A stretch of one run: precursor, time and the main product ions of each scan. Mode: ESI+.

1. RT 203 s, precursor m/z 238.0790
++++, 50-100%: m/z 238.0778, 154.0704, 181.0828, 155.0733, 182.0872
+++, 20-50%: m/z 183.0706, 182.0675, 125.0641, 192.0714, 191.0668, 210.0825, 209.0772, 169.0820, 170.0849
++, 5-20%: m/z 165.0580, 153.0599, 145.0707, 128.0577

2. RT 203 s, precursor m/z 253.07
++++, 50-100%: m/z 152.0538, 197.0795, 198.0625, 144.0502, 115.0598, 170.0628
+++, 20-50%: m/z 116.0511, 179.0675, 169.0818, 180.0519, 170.0708, 130.0317, 153.0510, 154.0645
++, 5-20%: m/z 128.0538, 154.0734, 197.0676, 162.0597

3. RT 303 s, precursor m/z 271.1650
++++, 50-100%: m/z 271.1634
++, 5-20%: m/z 253.1512
+, 0-5%: m/z 257.1476, 145.0945, 185.1304, 215.0993, 229.1187, 119.0855, 212.1371, 159.1071, 173.1264, 183.1110, 225.1632, 255.1678, 211.1464, 107.0839, 199.1282, 173.1340

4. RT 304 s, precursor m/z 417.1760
++++, 50-100%: m/z 211.0835, 207.0985
+++, 20-50%: m/z 223.0829, 417.1747
++, 5-20%: m/z 212.0864, 179.1034, 208.1021, 224.0864
+, 0-5%: m/z 399.1639

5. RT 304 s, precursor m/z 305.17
++++, 50-100%: m/z 305.1730
+++, 20-50%: m/z 261.1525, 261.1416, 287.1622, 289.1479
++, 5-20%: m/z 271.1365, 247.1241, 288.1609, 247.1341, 173.0941, 247.1428, 289.1336, 262.1496, 290.1454, 199.1455
+, 0-5%: m/z 245.1514, 227.1461, 231.1373

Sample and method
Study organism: Fungi
MS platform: Xevo G2-S QTof
Study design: Fungal isolates from the Brazilian Amazon, obtained from different sources, were cultured on solid medium and extracted for untargeted metabolomics. Each isolate is profiled once, so the design is a survey without defined comparison groups.
Medium: solid medium
Material: fungal culture
Method: Xevo G2-S QTof, ESI positive, reverse phase C18
Extract: ethyl acetate (100%)
Study: Fungi from Brazilian amazon - MMSRG
Repository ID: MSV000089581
